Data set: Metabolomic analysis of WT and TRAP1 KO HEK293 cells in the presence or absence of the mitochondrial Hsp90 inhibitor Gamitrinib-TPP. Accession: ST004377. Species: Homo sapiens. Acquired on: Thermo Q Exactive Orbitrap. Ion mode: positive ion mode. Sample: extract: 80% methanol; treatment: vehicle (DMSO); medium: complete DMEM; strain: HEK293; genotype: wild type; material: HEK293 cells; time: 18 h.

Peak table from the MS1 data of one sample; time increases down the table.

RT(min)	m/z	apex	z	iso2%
11.60	148.048	2.4e5	-	-
11.60	130.054	2.2e5	-	-
11.60	617.140	1.7e5	-	-
11.60	676.187	1.3e5	-	-
11.60	156.138	1.1e5	-	-
11.60	531.079	4.5e4	-	-
11.60	654.207	4.3e4	-	-
11.60	104.992	4.0e4	-	-
11.62	187.081	1.8e5	-	-
11.62	85.028	1.0e5	-	-
11.62	341.028	1.0e5	-	-
11.62	71.073	5.2e4	-	-
11.62	113.071	4.6e4	-	-
11.62	252.083	3.4e4	-	-
11.64	88.112	2.1e5	-	-
11.64	317.083	1.4e5	-	-
11.64	258.110	1.3e5	-	-
11.64	365.105	1.0e5	-	-
11.64	184.038	7.6e4	-	-
11.64	505.083	5.6e4	-	-
11.64	140.011	4.7e4	-	-
11.66	297.588	1.8e5	-	-
11.66	194.085	1.4e5	-	-
11.66	252.053	1.1e5	-	-
11.66	333.060	9.2e4	-	-
11.66	359.148	8.5e4	-	-
11.66	100.112	4.4e4	-	-
11.66	322.017	4.3e4	-	-
11.67	189.087	2.5e5	-	-
11.67	305.101	2.0e5	-	-
11.67	332.095	1.4e5	-	-
11.67	86.060	1.3e5	-	-
11.67	722.195	1.3e5	-	-
11.67	758.207	1.2e5	-	-
11.67	186.052	1.0e5	-	-
11.67	188.176	8.1e4	-	-
11.67	132.065	8.1e4	-	-
11.67	124.039	8.0e4	-	-
11.67	405.198	5.1e4	-	-
11.67	300.006	4.3e4	-	-
11.67	103.062	3.8e4	-	-
11.69	310.113	2.4e5	-	-
11.69	172.060	2.3e5	-	-
11.69	575.142	2.0e5	-	-
11.69	331.126	1.8e5	-	-
11.69	326.030	1.3e5	-	-
11.69	802.170	1.2e5	-	-
11.69	226.038	1.0e5	-	-
11.69	178.024	6.7e4	-	-
11.69	296.117	4.3e4	-	-
11.71	170.042	2.2e5	-	-
11.71	515.161	1.4e5	-	-
11.71	780.189	1.3e5	-	-
11.71	509.097	1.0e5	-	-
11.71	339.077	9.2e4	-	-
11.71	457.110	9.0e4	-	-
11.71	342.024	7.7e4	-	-
11.71	487.073	7.4e4	-	-
11.71	288.058	7.1e4	-	-
11.71	75.031	6.8e4	-	-
11.71	126.077	3.7e4	-	-
11.73	207.059	2.6e5	-	-
11.73	597.124	1.4e5	-	-
11.73	190.107	1.1e5	-	-
11.73	139.050	7.0e4	-	-
11.73	282.118	6.9e4	-	-
11.73	164.074	6.4e4	-	-
11.73	308.579	3.8e4	-	-
11.73	641.086	2.5e4	-	-
11.75	619.106	1.1e5	-	-
11.75	108.081	8.9e4	-	-
11.75	224.027	5.3e4	-	-
11.75	184.093	5.2e4	-	-
11.75	207.998	5.0e4	-	-
11.75	397.073	4.2e4	-	-
11.77	375.090	2.3e5	-	-
11.77	144.066	2.2e5	-	-
11.77	361.060	7.3e4	-	-
11.77	131.118	5.3e4	-	-
11.77	178.123	5.2e4	-	-
11.77	493.164	4.8e4	-	-
11.77	336.577	3.7e4	-	-
11.79	116.034	7.7e4	-	-
11.79	323.181	5.8e4	-	-
11.79	479.092	5.4e4	-	-
11.79	159.113	4.7e4	-	-
11.79	223.033	4.7e4	-	-
11.79	274.068	4.6e4	-	-
11.79	348.012	4.4e4	-	-
11.79	471.182	4.3e4	-	-
11.79	362.010	4.0e4	-	-
11.79	571.101	3.7e4	-	-
11.79	185.092	3.6e4	-	-
11.79	189.135	3.2e4	-	-
11.81	293.084	8.2e4	-	-
11.81	421.112	5.9e4	-	-
11.81	184.102	5.8e4	-	-
11.81	98.060	5.2e4	-	-
11.81	146.081	4.8e4	-	-
11.81	535.121	3.8e4	-	-
11.81	186.016	3.5e4	-	-
11.81	390.125	3.4e4	-	-
11.81	374.037	3.4e4	-	-
11.81	117.066	3.1e4	-	-
11.83	157.061	1.0e5	-	-
11.83	184.089	6.2e4	-	-
11.83	213.142	4.4e4	-	-
11.83	94.065	4.3e4	-	-
11.83	325.062	3.7e4	-	-
11.85	768.122	9.6e4	1	-
11.85	352.055	8.6e4	-	-
11.85	318.048	7.5e4	-	-
11.85	195.123	7.1e4	-	-
11.85	127.073	6.3e4	-	-
11.85	347.167	5.5e4	-	-
11.85	347.043	5.0e4	-	-
11.85	134.039	5.0e4	-	-
11.85	449.088	3.8e4	-	-
11.85	331.045	3.4e4	-	-
11.85	201.087	2.9e4	-	-
11.85	303.177	2.9e4	-	-
11.85	141.066	2.8e4	-	-
11.85	326.014	2.4e4	-	-
11.85	214.006	2.3e4	-	-
11.87	361.074	1.6e5	-	-
11.87	116.034	1.1e5	-	-
11.87	97.040	7.2e4	-	-
11.87	339.093	5.7e4	-	-
11.87	333.028	4.2e4	-	-
11.87	489.114	3.7e4	-	-
11.87	277.103	3.4e4	-	-
11.87	303.067	3.0e4	-	-
11.87	418.006	2.9e4	-	-
11.87	378.014	2.7e4	-	-
11.87	200.023	2.5e4	-	-
11.89	88.039	2.6e5	-	-
11.89	175.072	8.0e4	-	-
11.89	472.082	5.0e4	-	-
11.89	299.085	4.5e4	-	-
11.89	207.088	3.6e4	-	-
11.89	315.080	3.1e4	-	-
11.89	124.076	3.1e4	-	-
11.89	219.035	3.0e4	-	-
11.91	260.074	1.1e5	-	-
11.91	394.104	9.4e4	-	-
11.91	304.114	7.3e4	-	-
11.91	74.024	5.8e4	-	-
11.91	193.982	5.6e4	-	-
11.91	156.027	4.4e4	-	-
11.91	126.128	4.0e4	-	-
11.91	242.063	3.5e4	-	-
11.91	114.055	3.4e4	-	-
11.91	72.081	3.2e4	-	-
11.91	166.055	3.2e4	-	-
11.91	208.081	3.1e4	-	-
11.91	383.057	2.9e4	-	-
11.91	166.107	2.8e4	-	-
11.91	332.151	2.7e4	-	-
11.91	135.042	2.6e4	-	-
11.91	348.045	2.4e4	-	-
11.91	113.046	2.1e4	-	-
11.93	148.080	2.2e5	1	-
11.93	326.096	1.0e5	-	-
11.93	271.033	8.3e4	-	-
11.93	177.062	6.3e4	-	-
11.93	131.082	4.7e4	-	-
11.93	215.018	4.7e4	-	-
11.93	286.123	4.7e4	-	-
11.93	199.990	4.4e4	-	-
11.93	170.093	4.3e4	-	-
11.93	138.066	4.2e4	-	-
11.93	139.087	3.9e4	-	-
11.93	218.113	3.8e4	-	-
11.93	212.022	3.8e4	-	-
11.93	133.061	3.7e4	-	-
11.93	134.041	3.6e4	-	-
11.93	385.004	3.4e4	-	-
11.93	342.070	2.8e4	-	-
11.93	450.100	2.7e4	-	-
11.93	112.087	2.6e4	-	-
11.93	174.113	2.2e4	-	-
11.93	380.130	2.0e4	-	-
11.93	325.049	1.9e4	-	-
11.93	171.102	1.9e4	-	-
11.95	233.077	1.8e5	-	-
11.95	291.155	1.2e5	-	-
11.95	110.071	9.3e4	-	-
11.95	156.964	4.6e4	-	-
11.95	336.077	4.4e4	-	-
11.95	438.125	3.4e4	-	-
11.95	347.121	3.1e4	-	-
11.95	275.171	2.7e4	-	-
11.95	174.087	2.7e4	-	-
11.95	504.125	2.3e4	-	-
11.95	154.061	2.1e4	-	-
11.95	125.082	2.1e4	-	-
11.95	134.081	2.0e4	-	-
11.95	319.133	2.0e4	-	-
11.95	186.185	2.0e4	-	-
11.95	87.055	1.9e4	-	-
11.98	331.147	2.1e5	-	-
11.98	249.108	1.4e5	-	-
11.98	395.119	1.1e5	-	-
11.98	391.101	7.4e4	-	-
11.98	147.113	5.9e4	-	-
11.98	182.032	3.0e4	-	-
11.98	304.032	2.8e4	-	-
11.98	413.083	2.7e4	-	-
11.98	147.169	2.3e4	-	-
11.98	527.158	1.9e4	-	-
11.98	197.990	1.8e4	-	-
12.00	228.027	2.5e5	1	8
12.00	219.098	1.7e5	-	-
12.00	515.162	4.8e4	-	-
12.00	79.990	4.1e4	-	-
12.00	297.034	3.4e4	-	-
12.00	480.101	3.4e4	-	-
12.00	393.108	3.1e4	-	-
12.00	224.088	2.4e4	-	-
12.00	507.112	2.1e4	-	-
12.00	291.119	1.9e4	-	-
12.02	190.071	2.6e5	-	-
12.02	157.080	2.4e5	-	-
12.02	250.051	1.9e5	-	-
12.02	263.087	1.5e5	1	-
12.02	275.052	1.1e5	-	-
12.02	348.069	7.6e4	-	-
12.02	241.079	4.5e4	-	-
12.02	106.086	4.0e4	-	-
12.02	216.066	3.7e4	-	-
12.02	274.092	3.3e4	-	-
12.02	198.097	3.1e4	-	-
12.02	218.125	3.0e4	-	-
12.02	117.102	2.9e4	-	-
12.02	129.139	2.7e4	-	-
12.02	252.144	2.4e4	-	-
12.02	133.097	2.4e4	-	-
12.02	397.165	2.2e4	-	-
12.02	390.105	2.2e4	-	-
12.02	168.077	2.2e4	-	-
12.02	279.155	2.2e4	-	-
12.02	675.191	2.0e4	-	-
12.02	161.092	2.0e4	-	-
12.02	140.082	1.9e4	-	-
12.02	189.123	1.9e4	-	-
12.04	393.297	6.3e4	-	-
12.04	219.027	6.1e4	-	-
12.04	331.111	4.4e4	-	-
12.04	157.074	4.0e4	-	-
12.04	301.043	3.9e4	-	-
12.04	319.016	3.6e4	-	-
12.04	317.132	3.0e4	-	-
12.04	403.014	2.6e4	-	-
12.04	168.066	2.3e4	-	-
12.04	127.061	1.9e4	-	-
12.06	164.055	1.4e5	-	-
12.06	263.061	1.2e5	1	-
12.06	383.116	1.1e5	-	-
12.06	228.037	5.4e4	-	-
12.06	354.077	4.6e4	-	-
12.06	320.065	3.7e4	-	-
12.06	304.088	3.4e4	-	-
12.06	406.985	3.4e4	-	-
12.06	514.108	3.0e4	-	-
12.06	209.069	2.6e4	-	-
12.06	472.151	2.5e4	-	-
12.06	350.093	2.4e4	-	-
12.08	324.045	1.2e5	-	-
12.08	193.095	8.9e4	-	-
12.08	281.030	4.1e4	-	-
12.08	302.064	4.1e4	-	-
12.08	346.028	3.4e4	-	-
12.08	294.090	2.6e4	-	-
12.08	190.119	2.6e4	-	-
12.08	159.076	2.2e4	-	-
12.08	288.058	2.0e4	-	-
12.08	202.068	2.0e4	-	-
12.10	198.209	6.7e4	-	-
12.10	142.948	5.1e4	-	-
12.10	264.014	2.6e4	-	-
12.10	193.144	1.9e4	-	-
12.12	80.948	5.2e4	-	-
12.12	329.007	4.9e4	-	-
12.12	214.006	4.1e4	-	-
12.12	290.085	3.5e4	-	-
12.12	164.930	2.5e4	-	-
12.12	82.945	1.8e4	-	-
12.14	126.022	1.2e5	-	-
12.14	175.119	5.6e4	-	-
12.14	185.032	4.7e4	-	-
12.14	204.134	4.4e4	-	-
12.14	351.187	3.0e4	-	-
12.14	285.043	2.5e4	-	-
12.14	282.035	2.5e4	-	-
12.16	116.107	4.6e4	-	-
12.16	482.271	3.6e4	-	-
12.16	178.059	2.9e4	-	-
12.16	146.019	2.6e4	-	-
12.16	224.053	1.9e4	-	-
12.16	157.134	1.9e4	-	-
12.18	128.954	2.0e5	-	-
12.18	232.140	1.6e5	-	-
12.18	260.053	7.1e4	-	-
12.18	298.101	6.7e4	-	-
12.18	268.103	4.0e4	-	-
12.18	322.910	3.7e4	-	-
12.18	284.086	2.6e4	-	-
12.18	238.967	2.5e4	-	-
12.18	247.004	2.0e4	-	-
12.21	216.985	1.2e5	-	-
12.21	195.003	8.5e4	-	-
12.21	104.992	7.0e4	-	-
12.21	144.928	3.9e4	-	-
12.21	272.980	3.0e4	-	-
12.21	206.027	2.9e4	-	-
12.21	222.005	2.7e4	-	-
12.21	298.977	2.2e4	-	-
12.21	111.067	1.9e4	-	-
12.23	290.146	8.7e4	-	-
12.23	100.039	3.2e4	-	-
12.23	294.962	3.1e4	-	-
12.23	124.024	2.9e4	-	-
12.23	193.002	2.7e4	-	-
12.23	378.069	2.5e4	-	-
12.23	403.085	2.4e4	-	-
12.23	232.959	2.2e4	-	-
12.23	277.046	2.2e4	-	-
12.23	250.998	2.1e4	-	-
12.23	176.067	1.9e4	-	-
12.25	304.161	1.1e5	1	-
12.25	242.001	8.5e4	-	-
12.25	235.993	8.5e4	-	-
12.25	99.055	6.9e4	-	-
12.25	289.079	5.6e4	-	-
12.25	381.103	5.0e4	-	-
12.25	227.064	4.2e4	-	-
12.25	392.032	3.6e4	-	-
12.25	417.049	3.3e4	-	-
12.25	231.041	2.8e4	-	-
12.25	261.051	2.7e4	-	-
12.25	302.080	2.6e4	-	-
12.25	247.140	2.5e4	-	-
12.25	280.028	2.5e4	-	-
12.25	190.047	2.4e4	-	-
12.25	103.131	2.0e4	-	-
12.27	255.064	9.6e4	-	-
12.27	267.038	9.1e4	-	-
12.27	239.069	9.1e4	-	-
12.27	277.139	8.9e4	-	-
12.27	214.011	8.6e4	-	-
12.27	267.097	3.8e4	-	-
12.27	395.067	2.6e4	-	-
12.27	202.071	2.3e4	-	-
12.27	140.011	1.9e4	-	-
12.27	289.020	1.8e4	-	-
12.29	261.030	2.1e5	-	-
12.29	87.092	2.7e4	-	-
12.29	428.021	2.5e4	-	-
12.29	373.085	2.4e4	-	-
12.31	209.059	1.6e5	-	-
12.31	312.002	1.2e5	-	-
12.31	431.055	9.3e4	-	-
12.31	187.071	7.8e4	-	-
12.31	256.007	6.5e4	-	-
12.31	406.039	4.9e4	-	-
12.31	417.091	4.6e4	-	-
12.31	262.140	4.5e4	-	-
12.31	478.074	4.2e4	-	-
12.31	155.082	2.6e4	-	-
12.31	108.068	2.5e4	-	-
12.31	384.057	2.4e4	-	-
12.33	456.092	1.3e5	-	-
12.33	176.055	1.2e5	-	-
12.33	136.048	1.2e5	-	-
12.33	467.043	1.2e5	-	-
12.33	505.028	9.1e4	-	-
12.33	409.073	8.9e4	-	-
12.33	219.134	4.5e4	-	-
12.33	280.103	3.4e4	-	-
12.33	227.125	3.0e4	-	-
12.33	306.075	2.9e4	-	-
12.33	213.113	2.3e4	-	-
12.33	133.086	2.2e4	-	-
12.33	228.098	2.0e4	-	-
12.33	216.160	2.0e4	-	-
12.33	102.066	1.9e4	-	-
12.35	142.026	7.7e4	-	-
12.35	508.100	7.7e4	-	-
12.35	678.078	7.1e4	-	-
12.35	261.120	7.1e4	-	-
12.35	191.066	6.2e4	-	-
12.35	703.161	5.9e4	-	-
12.35	508.171	4.6e4	-	-
12.35	97.076	4.4e4	-	-
12.35	250.092	4.3e4	-	-
12.35	172.170	4.3e4	-	-
12.35	158.045	3.6e4	-	-
12.35	198.168	3.0e4	-	-
12.35	274.274	1.8e4	-	-
12.37	184.083	1.1e5	-	-
